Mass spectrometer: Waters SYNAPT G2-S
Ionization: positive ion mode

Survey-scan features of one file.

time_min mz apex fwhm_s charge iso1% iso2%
0.10 233.073 6.0e2 18 - - -
0.14 179.982 2.3e2 10 - - -
0.16 595.382 3.0e2 11 - - -
0.16 477.331 2.1e2 6 - - -
0.16 183.194 2.0e2 9 - - -
0.17 519.148 3.5e2 8 - - -
0.17 393.298 3.1e2 7 - - -
0.21 162.994 2.9e2 7 - - -
0.21 472.758 2.4e2 8 - - -
0.21 245.135 2.2e2 8 - - -
0.23 214.916 3.6e2 12 - - -
0.23 185.115 3.0e2 9 - - -
0.23 192.056 2.7e2 12 - - -
0.23 146.048 2.5e2 11 - - -
0.23 132.004 2.5e2 7 - - -
0.24 372.167 4.9e2 13 - - -
0.24 337.104 4.2e2 9 - - -
0.24 647.558 3.3e2 11 - - -
0.26 245.079 3.7e2 12 - - -
0.26 516.281 3.0e2 8 - - -
0.26 406.718 3.0e2 6 - - -
0.26 196.001 2.9e2 10 - - -
0.26 138.993 2.8e2 9 - - -
0.26 247.241 2.6e2 10 - - -
0.28 437.232 4.6e2 4 - - -
0.28 153.998 3.1e2 12 - - -
0.28 105.954 2.9e2 9 - - -
0.29 276.106 1.9e2 9 - - -
0.36 531.178 5.5e3 9 1 39 16
0.38 113.964 1.8e4 8 1 4 6
0.38 255.113 1.2e4 7 1 16 -
0.38 131.930 7.7e3 9 - - -
0.38 347.183 6.5e3 8 1 23 -
0.38 131.974 5.7e3 9 - - -
0.38 453.167 5.1e3 8 1 31 -
0.38 107.049 4.3e3 8 - - -
0.38 352.193 3.9e3 7 1 37 -
0.38 149.940 3.6e3 9 - - -
0.38 415.211 3.4e3 8 1 21 -
0.38 72.937 3.1e3 9 - - -
0.38 133.927 3.0e3 9 - - -
0.38 166.081 2.9e3 5 - - -
0.38 377.164 2.8e3 7 - - -
0.38 128.951 2.7e3 9 - - -
0.38 372.347 2.6e3 7 - - -
0.38 563.158 2.2e3 9 1 33 -
0.38 321.129 1.9e3 7 - - -
0.38 393.220 1.7e3 6 - - -
0.38 1011.322 1.7e3 13 1 51 48
0.38 246.862 1.7e3 4 - - -
0.38 116.972 1.5e3 10 - - -
0.38 388.280 1.4e3 7 - - -
0.38 331.167 1.3e3 8 - - -
0.38 347.126 1.3e3 5 - - -
0.38 361.198 1.2e3 5 - - -
0.38 209.117 1.2e3 6 - - -
0.38 490.191 1.1e3 11 - - -
0.38 409.175 1.1e3 7 - - -
0.38 1079.305 1.1e3 4 - - -
0.38 395.028 1.1e3 7 - - -
0.38 244.263 1.0e3 7 - - -
0.38 111.968 1.0e3 9 - - -
0.38 463.171 9.2e2 9 - - -
0.38 307.190 9.2e2 5 - - -
0.38 167.994 8.7e2 6 - - -
0.38 172.956 8.6e2 14 - - -
0.38 203.143 8.6e2 9 - - -
0.38 527.030 8.5e2 7 - - -
0.38 353.110 8.5e2 7 - - -
0.38 122.964 8.2e2 10 - - -
0.38 137.964 8.2e2 15 - - -
0.38 659.289 8.1e2 7 - - -
0.38 191.940 7.5e2 13 - - -
0.38 90.948 7.3e2 11 - - -
0.38 411.244 7.2e2 5 - - -
0.38 118.967 6.4e2 9 - - -
0.38 377.193 6.3e2 6 - - -
0.38 175.088 6.2e2 5 - - -
0.38 295.151 6.1e2 5 - - -
0.38 177.090 5.8e2 7 - - -
0.38 462.254 5.6e2 8 - - -
0.38 159.969 5.1e2 7 - - -
0.40 315.193 1.3e5 8 1 17 2
0.40 515.204 2.7e4 8 1 32 8
0.40 437.192 1.7e4 8 1 29 5
0.40 299.294 1.2e4 8 1 24 -
0.40 277.180 8.0e3 7 1 19 -
0.40 553.392 7.9e3 14 1 33 -
0.40 547.184 7.7e3 9 1 37 8
0.40 271.263 6.8e3 8 1 20 -
0.40 393.136 6.7e3 7 1 25 -
0.40 380.224 6.6e3 7 1 32 -
0.40 525.202 6.1e3 8 1 34 -
0.40 277.095 5.4e3 7 1 17 -
0.40 219.174 4.8e3 9 1 22 -
0.40 331.188 4.4e3 7 1 23 -
0.40 291.195 4.3e3 8 - - -
0.40 205.122 3.7e3 8 1 16 -
0.40 373.046 3.5e3 7 1 19 -
0.40 203.106 3.5e3 8 - - -
